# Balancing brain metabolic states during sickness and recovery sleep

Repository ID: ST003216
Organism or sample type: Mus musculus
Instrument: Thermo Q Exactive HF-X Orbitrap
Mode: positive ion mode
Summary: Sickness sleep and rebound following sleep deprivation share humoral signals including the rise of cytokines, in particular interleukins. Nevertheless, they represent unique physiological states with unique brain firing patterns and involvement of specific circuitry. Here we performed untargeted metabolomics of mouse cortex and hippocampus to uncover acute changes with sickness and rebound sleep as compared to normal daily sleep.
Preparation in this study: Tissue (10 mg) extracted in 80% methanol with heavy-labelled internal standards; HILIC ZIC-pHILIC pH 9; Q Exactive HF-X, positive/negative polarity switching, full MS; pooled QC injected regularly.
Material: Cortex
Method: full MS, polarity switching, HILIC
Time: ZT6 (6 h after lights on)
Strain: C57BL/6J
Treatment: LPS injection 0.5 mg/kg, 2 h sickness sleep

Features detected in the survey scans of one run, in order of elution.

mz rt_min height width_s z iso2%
132.102 12.71 2.4e6 13 - -
116.071 12.71 5.8e5 21 - -
133.097 12.71 4.3e5 15 - -
194.084 12.73 4.2e6 12 - -
219.001 12.73 2.9e5 13 - -
104.070 12.77 5.8e6 17 - -
161.128 12.79 5.2e6 4 - -
144.102 12.86 2.4e6 7 - -
98.984 12.86 1.6e6 9 - -
513.056 12.86 3.2e5 12 - -
104.071 12.88 5.5e6 6 - -
176.990 12.88 9.2e5 16 - -
194.003 12.88 4.5e5 73 - -
84.081 12.88 3.0e5 13 - -
95.997 12.88 2.9e5 28 - -
246.181 12.90 5.8e6 10 1 -
135.101 12.90 2.9e6 10 - -
132.102 12.90 2.5e6 7 - -
72.081 12.90 4.9e5 21 - -
123.594 12.90 4.9e5 10 - -
212.120 12.90 3.7e5 53 - -
194.005 12.90 2.3e5 25 - -
95.997 12.96 2.7e5 11 - -
104.071 12.97 5.8e6 10 - -
124.097 12.97 2.5e6 9 1 -
98.984 12.97 1.6e6 8 - -
193.993 12.97 4.4e5 24 - -
352.948 12.99 5.1e5 54 - -
352.882 12.99 3.3e5 26 - -
255.097 13.03 3.0e5 18 - -
122.081 13.05 2.9e6 19 - -
132.102 13.05 2.4e6 37 - -
124.087 13.05 2.1e6 28 - -
137.071 13.05 1.9e6 12 1 -
352.924 13.05 5.9e5 54 - -
212.070 13.05 3.6e5 24 - -
193.976 13.05 3.4e5 26 - -
176.952 13.07 9.2e5 26 - -
150.055 13.07 4.1e5 93 - -
336.915 13.07 3.9e5 10 - -
176.984 13.07 2.6e5 9 - -
176.967 13.11 1.2e6 42 - -
176.989 13.11 5.4e5 9 - -
124.097 13.12 2.1e6 13 - -
352.922 13.12 5.9e5 57 - -
212.089 13.12 4.7e5 25 - -
95.997 13.14 2.7e5 18 - -
212.103 13.14 2.6e5 71 - -
194.084 13.16 4.0e6 9 - -
152.071 13.16 7.0e5 46 1 -
137.060 13.18 1.2e6 45 - -
176.974 13.22 2.2e6 7 - -
98.984 13.22 1.7e6 12 - -
154.086 13.22 8.7e5 47 - -
176.978 13.22 3.6e5 16 - -
176.990 13.24 9.1e5 20 - -
232.165 13.25 4.3e5 10 - -
212.090 13.25 4.0e5 22 - -
193.993 13.27 3.8e5 31 - -
352.988 13.27 3.2e5 18 - -
135.102 13.29 2.5e6 18 - -
98.984 13.29 1.7e6 8 - -
122.081 13.33 2.9e6 18 - -
193.993 13.33 3.7e5 45 - -
124.087 13.35 1.8e6 17 - -
176.991 13.35 7.6e5 6 - -
212.089 13.35 4.8e5 18 - -
130.050 13.39 2.1e6 38 - -
176.952 13.39 9.6e5 13 - -
352.881 13.39 3.5e5 13 - -
98.984 13.40 1.7e6 10 - -
130.086 13.42 2.4e6 4 - -
176.967 13.42 8.9e5 44 - -
212.089 13.42 4.3e5 43 - -
95.997 13.44 3.0e5 20 - -
104.071 13.46 5.5e6 12 - -
176.990 13.46 8.7e5 11 - -
352.947 13.46 4.4e5 30 - -
128.107 13.48 1.9e6 13 - -
124.087 13.48 1.8e6 15 - -
130.086 13.50 4.0e6 9 1 -
499.040 13.50 2.3e6 11 1 -
137.103 13.50 1.2e6 12 - -
90.095 13.50 5.9e5 12 - -
850.968 13.50 4.5e5 12 - -
194.019 13.50 3.3e5 12 - -
352.988 13.50 2.9e5 16 - -
104.071 13.52 5.8e6 9 - -
155.127 13.52 4.1e6 12 - -
84.081 13.52 1.8e6 11 1 -
675.004 13.52 7.9e5 12 1 -
323.076 13.52 5.6e5 12 - -
507.054 13.54 7.4e5 12 - -
683.018 13.54 2.9e5 10 - -
239.106 13.54 2.4e5 20 - -
122.081 13.59 2.8e6 8 - -
257.932 13.63 3.8e6 3 - -
176.952 13.63 9.5e5 17 - -
212.069 13.63 3.9e5 16 - -
352.881 13.63 3.2e5 16 - -
98.984 13.65 1.8e6 11 - -
86.060 13.65 1.1e6 30 - -
260.171 13.65 3.5e5 15 - -
122.081 13.67 2.8e6 18 - -
132.102 13.67 2.5e6 15 - -
130.589 13.69 6.3e5 11 - -
122.076 13.69 5.2e5 12 - -
944.761 13.70 4.6e5 11 - -
609.860 13.70 3.9e5 10 - -
592.833 13.72 3.4e6 10 - -
433.896 13.72 2.5e6 10 - -
274.959 13.72 1.2e6 10 - -
768.797 13.72 1.2e6 10 - -
176.958 13.72 2.7e5 13 - -
832.732 13.72 2.4e5 9 - -
135.101 13.74 2.7e6 7 - -
193.993 13.74 3.3e5 13 - -
124.097 13.76 2.2e6 28 - -
417.865 13.76 1.3e6 10 - -
176.990 13.76 8.7e5 13 - -
593.828 13.76 4.0e5 8 - -
434.891 13.78 4.5e5 10 - -
176.967 13.80 9.0e5 15 - -
212.102 13.82 3.5e5 6 - -
352.988 13.82 3.0e5 18 - -
194.004 13.82 2.9e5 6 - -
513.863 13.84 3.4e6 10 - -
354.925 13.84 1.3e6 9 - -
848.763 13.84 8.9e5 10 - -
689.826 13.84 8.5e5 10 - -
672.800 13.84 7.9e5 9 - -
496.836 13.84 4.0e5 9 - -
104.071 13.85 4.8e6 9 - -
132.102 13.87 2.3e6 16 - -
135.101 13.89 2.4e6 7 - -
176.967 13.89 8.7e5 22 - -
176.952 13.91 9.1e5 15 - -
160.076 13.91 8.2e5 27 1 -
212.070 13.91 3.9e5 17 - -
158.092 13.91 3.6e5 10 - -
193.976 13.91 3.3e5 13 - -
352.881 13.93 3.0e5 16 - -
177.102 13.93 2.7e5 25 - -
184.124 13.95 9.6e5 12 - -
116.071 13.95 5.3e5 19 - -
176.116 13.95 4.4e5 13 - -
194.084 13.97 4.3e6 63 - -
184.130 13.97 4.8e5 11 - -
130.097 13.97 4.0e5 12 - -
98.984 13.98 1.5e6 19 - -
122.081 14.00 3.0e6 9 - -
114.066 14.02 2.1e6 60 - -
104.071 14.06 5.3e6 24 - -
212.119 14.06 3.8e5 15 - -
189.134 14.06 2.3e5 11 - -
176.967 14.08 8.8e5 18 - -
217.998 14.10 5.8e6 57 - -
135.101 14.10 2.5e6 13 - -
132.102 14.10 2.5e6 19 - -
212.089 14.10 4.4e5 20 - -
236.938 14.10 3.6e5 135 - -
124.087 14.12 1.8e6 42 - -
712.848 14.15 2.7e5 102 - -
176.952 14.17 9.0e5 10 - -
352.947 14.17 4.6e5 31 - -
212.070 14.17 4.0e5 11 - -
352.881 14.17 3.5e5 10 - -
193.976 14.17 3.4e5 10 - -
176.968 14.19 1.2e6 18 - -
130.050 14.21 2.0e6 7 - -
194.019 14.23 3.4e5 18 - -
176.990 14.25 8.6e5 9 - -
352.990 14.25 3.6e5 9 - -
98.984 14.27 1.6e6 15 - -
176.953 14.27 6.6e5 6 - -
352.922 14.27 5.7e5 51 - -
352.948 14.27 4.0e5 12 - -
193.993 14.27 3.7e5 36 - -
124.097 14.28 2.3e6 31 - -
104.071 14.30 4.9e6 19 - -
135.101 14.32 2.5e6 19 - -
176.952 14.32 8.7e5 7 - -
212.069 14.32 3.9e5 7 - -
352.880 14.32 3.6e5 7 - -
95.997 14.34 2.4e5 21 - -
726.831 14.38 3.1e5 45 - -
352.924 14.40 6.1e5 44 - -
352.946 14.40 4.5e5 22 - -
193.994 14.40 4.5e5 26 - -
158.961 14.45 4.2e6 102 - -
132.102 14.45 2.1e6 7 - -
98.984 14.45 1.5e6 6 - -
176.977 14.45 8.7e5 8 - -
119.085 14.45 3.0e5 126 - -
176.952 14.47 8.7e5 10 - -
212.070 14.47 3.6e5 9 - -
352.881 14.47 3.4e5 9 - -
193.976 14.47 3.1e5 18 - -
212.103 14.47 2.3e5 12 - -
176.967 14.49 9.5e5 36 - -
176.990 14.53 8.4e5 6 - -
198.953 14.55 4.2e6 79 - -
122.081 14.57 3.0e6 12 - -
171.113 14.57 2.8e6 117 - -
132.102 14.58 2.6e6 26 - -
176.978 14.60 4.2e5 18 - -
176.976 14.62 9.1e5 45 - -
176.953 14.62 8.6e5 7 - -
212.101 14.62 4.5e5 102 - -
212.070 14.62 3.8e5 9 - -
194.003 14.62 3.7e5 103 - -
193.976 14.62 3.0e5 9 - -
130.050 14.64 2.0e6 305 - -
352.947 14.64 4.9e5 37 - -
352.985 14.66 2.6e5 7 - -
98.984 14.68 1.5e6 16 - -
176.990 14.70 8.6e5 19 - -
352.990 14.70 3.5e5 8 - -
194.020 14.72 2.9e5 11 - -
135.101 14.73 2.3e6 9 - -
904.770 14.73 9.2e5 106 - -
104.071 14.75 4.8e6 6 - -
352.880 14.75 3.4e5 20 - -
193.975 14.75 3.1e5 13 - -
212.089 14.77 4.6e5 57 - -
176.951 14.79 6.8e5 8 - -
98.984 14.81 1.4e6 8 - -
352.987 14.81 3.4e5 7 - -
728.806 14.85 9.3e5 109 1 -
394.891 14.85 8.7e5 116 - -
176.991 14.85 8.2e5 6 - -
217.998 14.87 5.2e6 19 1 4
135.101 14.87 2.6e6 9 - -
124.087 14.87 1.2e6 4 - -
176.966 14.90 8.4e5 15 - -
122.081 14.92 2.8e6 4 - -
176.990 14.92 8.5e5 6 - -
194.019 14.94 3.2e5 7 - -
98.984 14.96 1.5e6 9 - -
176.953 14.96 7.7e5 11 - -
176.967 14.98 8.7e5 33 - -
176.991 14.98 6.9e5 10 - -
352.923 14.98 5.4e5 70 - -
212.090 14.98 4.6e5 36 - -
212.121 14.98 2.9e5 6 - -
114.066 15.00 2.0e6 63 - -
212.090 15.02 3.6e5 7 - -
176.990 15.03 8.8e5 5 - -
212.119 15.03 4.0e5 5 - -
95.997 15.03 2.4e5 8 - -
552.844 15.05 2.2e6 115 - -
176.967 15.05 6.9e5 10 - -
98.984 15.07 1.4e6 7 - -
352.948 15.09 4.7e5 16 - -
352.882 15.09 3.2e5 15 - -
104.071 15.11 5.0e6 17 - -
190.107 15.11 8.5e5 74 - -
254.948 15.13 5.0e5 201 - -
352.924 15.13 4.9e5 44 - -
536.884 15.15 7.5e5 114 - -
176.958 15.15 2.3e5 21 - -
176.975 15.17 1.4e6 20 - -
411.917 15.17 4.3e5 201 - -
176.964 15.17 2.9e5 12 - -
176.991 15.18 7.5e5 4 - -
98.984 15.20 1.4e6 8 - -
212.089 15.20 5.1e5 38 - -
217.998 15.22 5.1e6 21 1 1
128.107 15.22 1.6e6 135 - -
212.070 15.22 3.6e5 15 - -
194.084 15.24 4.4e6 13 - -
122.081 15.24 2.9e6 10 - -
124.097 15.24 2.1e6 53 - -
212.089 15.24 4.6e5 21 - -
176.990 15.26 8.2e5 12 - -
194.020 15.28 3.3e5 20 - -
199.987 15.30 1.8e6 39 - -
212.121 15.30 3.3e5 8 - -
95.997 15.30 2.4e5 16 - -
171.113 15.32 2.6e6 52 - -
176.976 15.33 8.7e5 41 - -
176.967 15.33 7.8e5 19 - -
352.948 15.33 4.3e5 29 - -
194.003 15.33 3.7e5 37 - -
217.998 15.43 5.0e6 6 - -
104.071 15.43 4.6e6 7 - -
176.953 15.43 8.0e5 7 - -
194.084 15.45 4.2e6 7 - -
122.081 15.45 2.8e6 10 - -
135.102 15.47 2.7e6 35 - -
176.977 15.47 5.0e5 11 - -
176.964 15.47 3.1e5 12 - -
352.951 15.47 2.4e5 24 - -
198.953 15.48 4.6e6 9 - -
194.085 15.48 3.5e6 9 - -
352.987 15.48 3.0e5 12 - -
212.102 15.48 2.7e5 26 - -
176.967 15.50 8.7e5 24 - -
176.990 15.50 8.3e5 18 - -
217.998 15.52 4.6e6 19 - -
104.071 15.52 4.6e6 24 - -
122.081 15.52 2.6e6 9 - -
132.102 15.52 2.2e6 14 - -
212.090 15.52 4.6e5 15 - -
135.102 15.54 2.5e6 6 - -
212.121 15.54 3.1e5 27 - -
194.021 15.54 2.4e5 8 - -
98.984 15.56 1.5e6 16 - -
176.952 15.56 8.6e5 6 - -
352.882 15.56 3.2e5 26 - -
193.975 15.56 3.0e5 11 - -
152.128 15.58 1.4e6 11 - -
214.927 15.58 4.9e5 102 - -
217.107 15.60 2.6e6 25 - -
193.994 15.60 3.6e5 21 - -
176.978 15.62 2.8e5 11 - -
176.991 15.63 6.2e5 14 - -
352.883 15.63 3.0e5 8 - -
122.081 15.67 2.7e6 5 - -
135.102 15.67 2.7e6 44 - -
212.100 15.67 4.1e5 14 - -
902.809 15.69 5.0e5 9 - -
550.880 15.71 4.7e6 9 1 4
132.102 15.71 2.4e6 54 - -
726.845 15.71 1.6e6 10 1 -
574.826 15.71 4.3e5 11 - -
194.003 15.71 2.7e5 12 - -
176.953 15.73 7.8e5 10 - -
193.977 15.73 2.8e5 19 - -
572.862 15.75 3.9e6 7 1 3
748.826 15.75 1.4e6 7 - -
924.791 15.75 5.4e5 6 - -
596.808 15.75 3.1e5 6 - -
594.844 15.77 2.5e6 6 - -
770.808 15.77 1.2e6 6 - -
946.772 15.77 5.7e5 6 - -
202.924 15.77 3.6e5 26 - -
968.754 15.77 3.4e5 5 - -
438.855 15.77 2.8e5 6 - -
242.917 15.78 5.9e6 3 - -
418.880 15.78 4.5e6 8 - -
616.826 15.78 2.0e6 6 - -
792.790 15.78 9.1e5 6 - -
814.772 15.78 7.3e5 6 - -
200.957 15.78 2.5e5 29 - -
116.082 15.78 2.5e5 17 - -
440.862 15.80 3.9e6 7 - -
638.808 15.80 1.8e6 6 - -
660.790 15.80 1.3e6 6 - -
858.736 15.80 6.7e5 5 - -
836.754 15.80 5.9e5 6 - -
880.718 15.80 5.0e5 5 - -
462.844 15.82 3.4e6 7 - -
484.826 15.82 1.5e6 6 - -
682.772 15.82 1.4e6 6 - -
546.827 15.82 9.5e5 7 - -
704.754 15.82 5.1e5 5 - -
766.755 15.82 3.9e5 5 - -
788.736 15.82 3.7e5 3 - -
714.791 15.82 2.5e5 6 - -
410.881 15.84 7.8e5 18 - -
348.881 15.84 6.8e5 19 - -
506.808 15.84 6.2e5 7 - -
370.863 15.84 6.1e5 16 - -
590.791 15.84 6.0e5 7 - -
568.809 15.84 6.0e5 7 - -
630.809 15.84 4.8e5 6 - -
696.755 15.84 4.2e5 6 - -
652.791 15.84 3.7e5 6 - -
736.774 15.84 3.7e5 6 - -
674.773 15.84 3.6e5 6 - -
612.773 15.84 3.6e5 5 - -
758.755 15.84 3.3e5 6 - -
718.737 15.84 3.3e5 7 - -
842.737 15.84 3.1e5 5 - -
282.909 15.84 3.0e5 19 - -
546.801 15.84 2.9e5 7 - -
798.774 15.84 2.4e5 7 - -
304.891 15.84 2.3e5 19 - -
286.881 15.86 4.1e6 19 - -
326.873 15.86 2.9e6 18 - -
392.845 15.86 2.2e6 17 - -
432.837 15.86 1.3e6 18 - -
494.864 15.86 7.6e5 17 - -
538.827 15.86 5.8e5 15 - -
578.846 15.86 5.4e5 17 - -
498.809 15.86 5.0e5 16 - -
454.845 15.86 4.5e5 18 - -
516.845 15.86 3.9e5 17 - -
476.827 15.86 3.9e5 17 - -
622.810 15.86 3.8e5 12 - -
706.792 15.86 3.7e5 12 - -
662.828 15.86 3.4e5 11 - -
105.042 15.88 1.2e6 6 - -
560.809 15.88 5.8e5 16 - -
666.774 15.88 5.5e5 15 - -
684.810 15.88 5.1e5 16 - -
644.792 15.88 4.4e5 13 - -
582.791 15.88 4.2e5 13 - -
600.828 15.88 3.4e5 11 - -
